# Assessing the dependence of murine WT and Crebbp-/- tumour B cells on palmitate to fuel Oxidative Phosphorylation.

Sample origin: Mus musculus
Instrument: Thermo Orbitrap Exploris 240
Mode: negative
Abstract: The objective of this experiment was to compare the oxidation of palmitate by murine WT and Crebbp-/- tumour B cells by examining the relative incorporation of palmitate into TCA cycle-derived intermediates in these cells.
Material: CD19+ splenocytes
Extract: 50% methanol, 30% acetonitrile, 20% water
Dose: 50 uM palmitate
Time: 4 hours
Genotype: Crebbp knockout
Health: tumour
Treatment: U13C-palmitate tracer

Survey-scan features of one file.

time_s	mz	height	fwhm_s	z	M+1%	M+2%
937	536.730	7.4e4	9	-	-	-
937	620.713	5.8e4	12	-	-	-
937	560.710	5.5e4	10	-	-	-
937	612.693	4.4e4	10	-	-	-
937	880.498	4.3e4	8	-	-	-
937	878.500	4.2e4	9	-	-	-
938	658.668	1.0e5	10	-	-	-
938	598.666	7.0e4	10	-	-	-
938	718.607	6.9e4	10	-	-	-
938	682.649	4.4e4	10	-	-	-
941	80.965	7.6e5	29	-	-	-
943	628.691	4.0e4	10	-	-	-
944	310.878	4.7e5	22	1	3	-
944	432.816	4.7e5	11	-	-	-
944	366.844	4.6e5	16	-	-	-
944	194.906	3.2e5	4	-	-	-
944	162.960	3.1e5	10	-	-	-
944	350.870	2.8e5	23	-	-	-
944	416.842	2.4e5	18	-	-	-
944	554.754	1.8e5	7	-	-	-
944	488.782	1.7e5	13	-	-	-
944	472.808	1.4e5	12	-	-	-
944	440.803	1.1e5	6	-	-	-
944	538.780	1.1e5	9	-	-	-
944	594.747	7.1e4	7	-	-	-
944	676.692	6.7e4	7	-	-	-
944	434.813	5.7e4	11	-	-	-
944	610.721	5.6e4	9	-	-	-
944	782.658	5.0e4	3	-	-	-
944	516.798	4.9e4	13	-	-	-
944	654.712	4.8e4	8	-	-	-
944	379.833	4.5e4	8	-	-	-
944	572.726	3.9e4	10	-	-	-
944	410.834	3.9e4	11	-	-	-
946	296.856	4.5e4	21	-	-	-
947	282.903	5.0e4	24	-	-	-
948	256.864	4.3e4	19	-	-	-
949	74.025	1.2e5	87	-	-	-
950	216.931	4.7e4	26	-	-	-
952	360.827	4.5e4	22	-	-	-
952	426.798	4.1e4	20	-	-	-
952	262.904	5.4e4	28	-	-	-
955	174.918	3.9e4	32	-	-	-
957	100.986	6.4e5	12	-	-	-
957	228.932	3.3e5	67	-	-	-
957	162.960	3.0e5	13	-	-	-
957	188.939	1.9e5	55	-	-	-
957	334.896	1.1e5	33	-	-	-
957	294.904	1.1e5	46	-	-	-
957	456.834	6.6e4	23	-	-	-
957	400.868	6.5e4	8	-	-	-
957	327.985	5.6e4	31	-	-	-
957	268.924	5.6e4	55	-	-	-
957	206.950	5.2e4	49	-	-	-
957	280.882	4.8e4	27	-	-	-
958	238.889	8.7e4	32	-	-	-
958	115.004	5.1e4	192	-	-	-
958	103.999	4.3e4	227	-	-	-
959	410.824	4.4e4	25	-	-	-
959	196.932	3.9e4	30	-	-	-
960	240.890	7.2e4	26	-	-	-
961	344.853	4.8e4	27	-	-	-
961	393.957	4.6e4	33	-	-	-
962	278.882	5.3e4	32	-	-	-
962	266.929	4.6e4	53	-	-	-
963	94.993	4.1e5	45	-	-	-
963	194.952	7.6e4	15	-	-	-
965	73.030	3.6e5	30	-	-	-
967	94.993	4.2e5	5	-	-	-
968	194.906	4.0e5	22	-	-	-
968	162.960	2.3e5	19	-	-	-
969	78.959	6.1e4	223	-	-	-
974	377.983	4.8e4	71	-	-	-
976	91.022	4.6e5	8	-	-	-
976	234.945	5.7e4	116	-	-	-
977	80.965	6.5e5	35	-	-	-
977	224.916	7.0e4	74	-	-	-
977	200.957	5.8e4	109	-	-	-
980	163.062	7.8e5	7	-	-	-
980	94.993	4.2e5	12	-	-	-
980	180.958	1.1e5	200	1	17	-
980	264.908	4.3e4	68	-	-	-
980	376.860	4.0e4	141	-	-	-
981	246.930	7.6e4	123	-	-	-
982	294.912	6.4e4	123	-	-	-
985	163.062	7.5e5	4	-	-	-
985	172.958	4.3e5	40	-	-	-
985	158.944	5.3e4	104	-	-	-
987	328.879	5.2e4	103	-	-	-
988	222.915	1.4e5	200	-	-	-
989	163.062	7.6e5	8	-	-	-
992	262.907	9.5e4	160	-	-	-
992	117.929	8.6e4	4	-	-	-
992	114.934	4.3e4	6	-	-	-
994	165.058	6.0e4	11	-	-	-
995	195.906	1.6e5	4	-	-	-
995	272.883	6.5e4	6	-	-	-
995	192.911	5.2e4	6	-	-	-
996	73.030	3.7e5	66	-	-	-
997	192.920	3.9e4	173	-	-	-
998	163.062	7.5e5	17	-	-	-
998	172.958	4.6e5	16	-	-	-
998	194.952	1.2e5	177	-	-	-
1001	162.960	1.6e5	4	-	-	-
1003	354.878	5.9e4	173	1	15	-
1003	196.936	4.7e4	200	-	-	-
1005	162.960	1.7e5	19	-	-	-
1005	195.906	1.5e5	4	-	-	-
1005	272.883	7.5e4	4	-	-	-
1010	80.965	6.7e5	47	-	-	-
1012	254.919	1.4e5	189	-	-	-
1014	91.022	4.4e5	9	-	-	-
1015	134.986	4.1e4	192	-	-	-
1016	163.062	7.5e5	6	-	-	-
1016	172.958	4.5e5	6	-	-	-
1020	194.906	5.5e5	14	-	-	-
1020	94.993	4.6e5	73	-	-	-
1022	193.026	4.4e4	190	-	-	-
1026	202.079	4.1e5	45	-	-	-
1029	195.906	1.4e5	10	-	-	-
1029	272.883	6.6e4	10	-	-	-
1030	91.022	4.8e5	23	-	-	-
1032	114.934	4.8e4	8	-	-	-
1036	162.960	1.3e5	12	-	-	-
1036	191.020	7.4e4	189	-	-	-
1037	163.062	7.7e5	23	-	-	-
1037	117.929	9.9e4	4	-	-	-
1037	114.934	5.1e4	3	-	-	-
1039	169.098	4.0e5	104	-	-	-
1041	165.058	6.6e4	37	-	-	-
1045	163.062	7.5e5	8	-	-	-
1049	96.970	4.3e5	120	-	-	-
1051	140.966	5.3e4	198	-	-	-
1052	163.062	7.4e5	5	-	-	-
1052	91.022	4.6e5	10	-	-	-
1054	328.925	1.7e5	190	-	-	-
1055	162.960	1.1e5	6	-	-	-
1057	73.030	3.6e5	14	-	-	-
1062	123.946	1.2e5	5	-	-	-
1062	117.929	1.1e5	4	-	-	-
1062	165.058	6.4e4	25	-	-	-
1062	114.934	4.5e4	7	-	-	-
1062	163.062	7.6e5	14	-	-	-
1063	332.896	4.1e4	186	-	-	-
1067	94.993	4.4e5	34	-	-	-
1069	91.022	4.7e5	25	-	-	-
1071	250.948	2.1e5	193	-	-	-
1072	195.906	1.9e5	4	-	-	-
1072	272.883	8.7e4	5	-	-	-
1075	172.970	1.5e5	188	-	-	-
1077	80.965	6.6e5	59	-	-	-
1077	580.258	1.5e5	209	-	-	-
1078	117.929	1.9e5	5	-	-	-
1078	195.906	1.1e5	4	-	-	-
1080	162.960	1.0e5	10	-	-	-
1081	165.058	6.0e4	14	-	-	-
1082	163.062	7.3e5	23	-	-	-
1084	116.929	7.1e5	4	-	-	-
1084	117.929	8.2e4	4	-	-	-
1086	162.960	9.7e4	8	-	-	-
1090	237.124	3.9e5	199	-	-	-
1091	74.025	1.3e5	124	-	-	-
1091	165.058	5.2e4	7	-	-	-
1093	163.062	7.5e5	12	-	-	-
1095	162.960	1.0e5	16	-	-	-
1095	98.967	9.5e4	247	-	-	-
1098	168.961	4.2e4	151	-	-	-
1103	154.960	5.7e4	181	-	-	-
1112	163.062	7.3e5	32	-	-	-
1120	94.993	4.4e5	53	-	-	-
1125	581.262	4.0e4	196	-	-	-
1126	105.038	5.7e4	240	-	-	-
1127	90.019	4.1e4	250	-	-	-
1133	102.056	1.2e5	247	-	-	-
1139	80.965	7.0e5	42	-	-	-
1139	92.035	1.0e5	256	-	-	-
1140	172.958	4.6e5	50	-	-	-
1140	90.971	3.7e5	198	-	-	-
1141	162.960	1.0e5	20	-	-	-
1142	156.943	1.3e5	195	-	-	-
1142	74.994	1.3e5	206	-	-	-
1142	240.022	5.0e4	106	-	-	-
1142	188.954	4.2e4	152	-	-	-
1146	268.071	5.9e4	157	-	-	-
1149	80.965	7.7e5	7	-	-	-
1150	237.124	5.5e5	18	-	-	-
1150	122.025	4.8e4	281	-	-	-
1151	305.994	6.3e4	103	-	-	-
1151	294.904	4.4e4	27	-	-	-
1152	314.886	8.2e4	196	-	-	-
1152	371.966	3.9e4	34	-	-	-
1152	392.863	3.9e4	26	-	-	-
1153	81.046	6.4e5	4	-	-	-
1153	140.025	6.3e5	12	-	-	-
1153	444.199	8.6e4	46	-	-	-
1154	195.906	3.0e5	4	-	-	-
1154	165.021	2.3e5	20	1	10	-
1154	272.883	1.8e5	4	-	-	-
1154	473.283	1.4e5	17	1	24	-
1154	117.929	1.2e5	8	-	-	-
1154	192.911	9.1e4	4	-	-	-
1154	190.016	6.0e4	21	-	-	-
1154	114.934	5.2e4	8	-	-	-
1154	118.918	4.4e4	44	-	-	-
1155	221.155	1.7e5	19	-	-	-
1155	308.057	5.9e4	29	-	-	-
1155	90.010	5.5e4	18	-	-	-
1156	312.011	2.0e5	36	-	-	-
1156	188.939	1.0e5	43	-	-	-
1156	106.041	9.3e4	12	-	-	-
1156	292.192	7.1e4	17	1	23	-
1156	281.151	5.3e4	20	-	-	-
1157	235.121	3.0e5	18	1	15	-
1157	228.932	1.7e5	36	-	-	-
1157	377.983	8.9e4	35	-	-	-
1157	226.181	6.7e4	18	-	-	-
1157	244.906	4.3e4	28	-	-	-
1157	149.108	6.3e5	12	-	-	-
1157	162.960	1.7e5	35	-	-	-
1157	406.902	1.1e5	149	-	-	-
1157	235.170	4.8e4	30	-	-	-
1157	355.187	4.1e4	18	-	-	-
1158	80.965	7.8e5	12	-	-	-
1158	74.025	1.1e5	5	-	-	-
1158	174.955	1.1e5	25	-	-	-
1158	189.132	1.0e5	16	-	-	-
1158	206.163	5.9e4	20	-	-	-
1158	111.000	5.7e4	10	-	-	-
1158	361.260	5.6e4	13	-	-	-
1158	141.029	5.2e4	20	-	-	-
1159	336.327	5.0e4	17	-	-	-
1159	327.985	4.5e4	17	-	-	-
1159	116.035	4.5e4	11	-	-	-
1159	395.090	3.9e4	21	-	-	-
1160	154.947	2.5e5	30	-	-	-
1160	173.958	1.6e5	29	-	-	-
1160	272.019	1.3e5	50	-	-	-
1162	232.925	2.0e5	27	-	-	-
1162	290.029	1.3e5	50	-	-	-
1162	194.940	5.5e4	42	-	-	-
1162	233.924	4.1e4	20	-	-	-
1163	74.025	1.0e5	6	-	-	-
1164	165.058	7.4e4	29	-	-	-
1164	204.913	5.1e4	42	-	-	-
1169	313.931	4.5e4	29	-	-	-
1170	157.123	5.5e5	15	-	-	-
1173	235.954	8.7e4	36	-	-	-
1174	157.123	5.7e5	4	-	-	-
1174	165.058	9.4e4	15	-	-	-
1174	74.025	9.2e4	10	-	-	-
1177	320.895	9.7e4	46	-	-	-
1177	398.873	4.7e4	41	-	-	-
1179	157.123	6.3e5	5	-	-	-
1184	106.041	2.2e5	8	-	-	-
1185	165.058	9.4e4	7	-	-	-
1186	226.929	7.2e4	4	-	-	-
1187	83.025	7.6e4	9	-	-	-
1190	80.965	6.9e5	13	-	-	-
1191	126.905	9.3e4	37	-	-	-
1193	176.010	1.4e5	81	-	-	-
1195	149.108	6.8e5	38	-	-	-
1199	106.041	2.2e5	5	-	-	-
1199	74.025	8.8e4	17	-	-	-
1202	149.108	7.8e5	10	-	-	-
1202	166.058	4.5e4	13	-	-	-
1203	167.054	4.0e4	17	-	-	-
1204	297.917	5.0e4	136	-	-	-
1205	73.030	4.5e5	139	-	-	-
1205	165.058	9.9e4	18	-	-	-
1211	81.047	4.7e4	11	-	-	-
1218	165.058	9.4e4	5	-	-	-
1220	74.025	7.9e4	8	-	-	-
1220	358.880	5.6e4	98	-	-	-
1220	302.928	5.4e4	88	-	-	-
1220	337.898	4.4e4	85	-	-	-
1221	277.931	5.2e4	135	-	-	-
1224	106.041	1.6e5	5	-	-	-
1224	336.898	1.5e5	133	-	-	-
1224	440.872	5.1e4	85	-	-	-
1224	278.928	4.0e4	29	-	-	-
1226	380.905	6.9e4	88	-	-	-
1228	80.965	6.7e5	32	-	-	-
1233	275.935	7.9e4	138	-	-	-
1236	257.925	5.3e4	128	-	-	-
1237	74.025	8.4e4	17	-	-	-
1240	165.058	9.7e4	26	-	-	-
1241	73.030	4.6e5	54	-	-	-
1242	335.902	4.2e4	119	-	-	-
1242	200.119	6.5e5	115	-	-	-
1243	76.988	4.8e4	8	-	-	-
1246	169.098	5.7e5	84	-	-	-
1248	165.058	9.9e4	10	-	-	-
1251	242.961	6.5e4	74	-	-	-
1253	80.965	6.7e5	22	-	-	-
1258	169.098	6.5e5	12	-	-	-
1261	164.984	5.0e4	95	-	-	-
1264	169.098	6.7e5	6	-	-	-
1265	165.058	1.0e5	22	1	15	-
1269	73.030	4.4e5	6	-	-	-
1278	313.286	5.4e4	28	-	-	-
1279	73.030	4.6e5	6	-	-	-
1279	169.098	7.2e5	17	-	-	-
1280	149.108	7.6e5	15	-	-	-
1285	169.098	7.2e5	7	-	-	-
1286	165.058	1.1e5	15	-	-	-
1290	73.030	4.7e5	14	-	-	-
1297	73.030	4.8e5	20	-	-	-
1297	165.058	9.4e4	10	-	-	-
1302	166.058	5.0e4	59	-	-	-
1305	149.108	6.9e5	20	-	-	-
1306	106.041	4.4e5	4	-	-	-
1306	83.025	1.4e5	4	-	-	-
1306	109.041	1.3e5	4	-	-	-
1306	91.030	7.2e4	5	-	-	-
1306	82.041	4.9e4	8	-	-	-
1306	92.025	4.6e4	3	-	-	-
1310	169.098	7.5e5	19	-	-	-
1312	106.041	1.9e5	4	-	-	-
1312	83.025	9.3e4	4	-	-	-
1313	80.965	7.3e5	60	-	-	-
1314	74.025	9.5e4	110	-	-	-
1315	135.095	3.9e4	10	-	-	-
1319	73.030	4.5e5	6	-	-	-
1319	106.041	1.3e5	7	-	-	-
1322	169.098	7.0e5	6	-	-	-
1325	149.108	6.6e5	6	-	-	-
1325	73.030	4.4e5	6	-	-	-
1326	169.098	7.5e5	11	-	-	-
1328	165.058	1.0e5	28	-	-	-
1335	106.041	2.0e5	5	-	-	-
1339	169.098	7.0e5	5	-	-	-
1339	165.058	9.0e4	10	-	-	-
1340	149.108	6.5e5	6	-	-	-
1343	80.965	7.0e5	11	-	-	-
1346	169.098	7.3e5	7	-	-	-
1351	80.965	6.7e5	8	-	-	-
1354	74.025	9.0e4	13	-	-	-
1356	165.058	9.9e4	18	-	-	-
1357	149.108	6.2e5	19	-	-	-
1364	74.025	8.4e4	10	-	-	-
1365	169.098	7.3e5	6	-	-	-
1365	165.058	1.0e5	14	-	-	-
1367	73.030	4.5e5	9	-	-	-
1375	74.025	8.0e4	6	-	-	-
